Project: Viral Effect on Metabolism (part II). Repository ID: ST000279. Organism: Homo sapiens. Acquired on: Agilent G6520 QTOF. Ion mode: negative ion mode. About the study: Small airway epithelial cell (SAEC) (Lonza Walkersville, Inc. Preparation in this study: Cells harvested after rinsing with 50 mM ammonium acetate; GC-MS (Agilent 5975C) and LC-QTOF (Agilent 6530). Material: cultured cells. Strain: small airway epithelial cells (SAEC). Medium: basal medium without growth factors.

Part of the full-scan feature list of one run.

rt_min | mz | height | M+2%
14.74 | 288.066 | 6.6e3 | -
14.74 | 695.078 | 5.3e3 | 27
14.93 | 248.974 | 1.8e4 | -
14.99 | 383.035 | 5.1e3 | 21
14.99 | 173.034 | 4.3e3 | -
15.01 | 345.079 | 3.0e4 | 13
15.01 | 172.037 | 2.8e4 | -
15.01 | 367.061 | 9.5e3 | -
15.06 | 487.282 | 4.3e3 | -
15.08 | 249.021 | 5.5e3 | -
15.18 | 338.085 | 6.7e3 | -
15.19 | 233.046 | 6.5e3 | -
15.26 | 204.914 | 4.4e3 | -
15.29 | 329.031 | 1.2e4 | -
15.39 | 188.057 | 2.7e4 | 3
15.41 | 210.030 | 7.6e3 | -
15.41 | 232.012 | 5.2e3 | -
15.44 | 174.043 | 1.5e4 | -
15.48 | 161.046 | 1.9e4 | -
15.51 | 238.979 | 6.8e3 | -
15.53 | 147.030 | 1.5e4 | -
15.53 | 129.020 | 4.2e3 | -
15.56 | 613.139 | 7.5e3 | -
15.59 | 353.049 | 8.2e3 | -
15.59 | 117.018 | 4.7e3 | -
15.61 | 133.015 | 1.7e5 | 1
15.63 | 115.004 | 3.6e4 | -
15.63 | 71.015 | 7.5e3 | -
15.68 | 112.041 | 9.4e3 | -
15.68 | 188.981 | 8.1e3 | -
15.74 | 229.013 | 7.4e3 | -
15.78 | 606.074 | 7.0e4 | 6
15.78 | 628.056 | 1.2e4 | 7
15.78 | 171.007 | 8.0e3 | -
15.78 | 644.029 | 6.9e3 | 15
15.81 | 289.034 | 7.6e3 | -
15.81 | 96.970 | 6.0e3 | -
15.83 | 265.043 | 5.5e4 | -
15.88 | 259.023 | 3.1e4 | -
15.89 | 603.002 | 9.3e3 | 14
15.91 | 565.046 | 1.1e5 | 5
15.91 | 587.028 | 1.6e4 | 6
15.91 | 145.016 | 5.2e3 | -
15.96 | 322.044 | 5.9e3 | -
15.96 | 118.943 | 4.6e3 | -
15.98 | 664.115 | 5.1e3 | -
16.03 | 425.079 | 1.6e4 | 14
16.18 | 346.055 | 8.6e4 | 2
16.18 | 323.028 | 9.6e3 | -
16.18 | 384.011 | 5.5e3 | 14
16.19 | 368.037 | 1.0e4 | -
16.31 | 121.030 | 7.0e5 | 1
16.31 | 353.027 | 1.1e4 | -
16.33 | 165.020 | 8.4e5 | 1
16.33 | 77.040 | 4.3e4 | -
16.33 | 187.001 | 1.6e4 | -
16.34 | 202.975 | 7.6e3 | -
16.49 | 588.074 | 5.4e3 | -
16.54 | 604.068 | 4.7e3 | -
16.76 | 174.950 | 6.9e3 | -
16.84 | 611.144 | 4.8e4 | 15
16.84 | 633.126 | 1.0e4 | 16
16.84 | 649.099 | 5.7e3 | 26
16.86 | 305.067 | 5.3e3 | -
17.08 | 362.050 | 1.2e4 | -
17.28 | 247.055 | 6.1e3 | -
17.41 | 449.290 | 4.6e3 | -
17.44 | 982.994 | 3.4e4 | -
17.44 | 966.997 | 1.9e4 | -
17.44 | 996.011 | 1.0e4 | -
17.44 | 1176.235 | 9.4e3 | -
17.44 | 1040.037 | 9.3e3 | -
17.44 | 1033.988 | 9.3e3 | -
17.44 | 955.972 | 6.8e3 | -
17.51 | 304.078 | 5.3e3 | -
17.61 | 433.295 | 2.6e4 | -
17.61 | 136.937 | 5.6e3 | -
17.64 | 407.280 | 1.6e4 | 10
17.68 | 253.021 | 5.6e3 | -
17.71 | 434.297 | 7.9e3 | -
17.73 | 275.017 | 6.5e3 | -
17.78 | 154.947 | 1.9e4 | -
17.79 | 172.958 | 3.0e4 | -
17.79 | 275.220 | 1.7e4 | -
17.79 | 422.087 | 4.5e3 | -
17.86 | 121.037 | 1.1e5 | -
17.88 | 177.052 | 5.0e3 | -
17.88 | 232.937 | 5.0e3 | -
17.88 | 233.059 | 4.5e3 | -
17.89 | 166.032 | 1.2e4 | -
17.89 | 285.112 | 5.8e3 | -
17.89 | 208.083 | 5.8e3 | -
17.91 | 122.041 | 9.4e3 | -
17.93 | 116.033 | 8.8e3 | -
17.93 | 581.368 | 8.1e3 | -
17.96 | 601.009 | 5.9e3 | -
17.98 | 579.027 | 3.6e4 | 7
18.04 | 77.040 | 8.3e3 | -
18.06 | 121.030 | 1.1e5 | -
18.08 | 165.020 | 1.3e5 | -
18.11 | 122.033 | 9.2e3 | -
18.11 | 184.986 | 5.0e3 | -
18.34 | 434.297 | 8.0e3 | -
18.34 | 402.010 | 7.3e3 | -
18.63 | 402.994 | 1.4e4 | -
18.71 | 463.976 | 8.7e3 | -
18.74 | 426.021 | 1.5e5 | 3
18.74 | 448.002 | 1.5e4 | 5
18.74 | 441.040 | 1.5e4 | -
18.76 | 166.023 | 1.2e4 | -
18.78 | 306.077 | 4.4e3 | -
19.06 | 408.281 | 5.2e3 | -
19.12 | 476.335 | 4.4e3 | -
19.24 | 320.062 | 5.4e4 | 4
19.24 | 302.051 | 3.1e4 | 3
19.24 | 342.043 | 1.3e4 | 6
19.24 | 358.016 | 8.1e3 | 11
19.24 | 240.052 | 6.9e3 | -
19.32 | 338.988 | 2.5e4 | -
19.32 | 360.970 | 5.8e3 | -
19.54 | 442.016 | 1.8e4 | 4
20.14 | 481.976 | 2.0e4 | 6
20.32 | 482.960 | 3.8e4 | 5
20.34 | 504.939 | 7.5e3 | -
20.34 | 402.994 | 5.8e3 | -
20.49 | 565.929 | 5.3e3 | -
20.52 | 505.987 | 1.8e5 | 4
20.52 | 543.942 | 1.5e4 | -
20.52 | 549.947 | 4.9e3 | 14
20.54 | 527.966 | 3.4e4 | 8
20.57 | 426.021 | 1.9e4 | 4
21.11 | 247.054 | 4.9e3 | -
21.47 | 442.016 | 4.9e3 | -
21.49 | 521.982 | 3.5e4 | 4
21.52 | 543.960 | 7.1e3 | -
22.22 | 264.952 | 4.4e3 | -
23.36 | 247.055 | 4.7e3 | -
23.54 | 116.963 | 4.8e3 | -
24.59 | 396.864 | 6.8e3 | -
24.84 | 982.995 | 2.6e4 | -
24.84 | 1040.039 | 8.4e3 | -
24.84 | 1176.235 | 7.9e3 | -
24.84 | 996.010 | 7.5e3 | -
24.84 | 955.972 | 6.3e3 | -
24.91 | 337.898 | 4.5e3 | -
25.04 | 336.898 | 1.5e4 | -
25.32 | 194.940 | 7.2e3 | -
25.56 | 247.055 | 5.2e3 | -
25.57 | 292.891 | 1.2e4 | -
25.59 | 233.924 | 4.3e3 | -
26.09 | 310.902 | 5.7e3 | -
26.31 | 232.925 | 2.4e4 | -
26.44 | 173.958 | 1.1e4 | -
26.44 | 156.947 | 6.1e3 | -
26.46 | 258.921 | 9.5e3 | -
26.51 | 154.948 | 6.5e4 | -
26.54 | 155.947 | 7.4e3 | -
26.56 | 172.958 | 1.1e5 | -
26.56 | 136.937 | 1.8e4 | -
26.59 | 174.956 | 9.1e3 | -
26.77 | 435.286 | 7.5e3 | -
26.77 | 318.263 | 5.6e3 | -
26.79 | 275.221 | 3.1e4 | -
26.79 | 271.031 | 7.2e3 | -
26.81 | 315.254 | 5.6e3 | -
26.82 | 407.281 | 2.8e4 | -
26.82 | 390.254 | 1.0e4 | -
26.82 | 365.229 | 4.2e3 | -
26.84 | 581.369 | 1.5e4 | -
26.84 | 230.989 | 7.7e3 | -
26.84 | 591.336 | 5.6e3 | -
26.84 | 450.314 | 4.6e3 | -
26.84 | 196.996 | 4.5e3 | -
26.86 | 433.296 | 4.6e4 | -
26.86 | 280.984 | 9.6e3 | -
26.86 | 476.335 | 7.4e3 | -
26.86 | 607.384 | 6.9e3 | -
26.86 | 447.276 | 6.7e3 | -
26.86 | 235.183 | 6.5e3 | -
26.86 | 599.379 | 5.5e3 | -
26.86 | 609.353 | 5.3e3 | 28
26.87 | 459.310 | 6.6e3 | -
26.87 | 463.297 | 5.0e3 | -
26.87 | 174.060 | 4.9e3 | -
26.89 | 473.284 | 5.6e3 | -
26.91 | 449.291 | 7.9e3 | -
26.91 | 394.976 | 7.1e3 | -
26.92 | 330.985 | 9.1e3 | -
26.92 | 416.270 | 8.2e3 | -
26.92 | 461.296 | 6.0e3 | -
26.94 | 380.976 | 5.3e3 | -
26.94 | 444.973 | 4.7e3 | -
26.99 | 265.149 | 1.7e5 | 6
27.04 | 281.250 | 1.0e4 | -
27.07 | 293.181 | 8.7e4 | 6
27.09 | 248.974 | 9.3e4 | -
27.12 | 321.211 | 2.1e4 | 9
27.14 | 253.021 | 1.3e4 | -
29.01 | 982.992 | 6.8e4 | 3
29.01 | 1040.039 | 2.4e4 | -
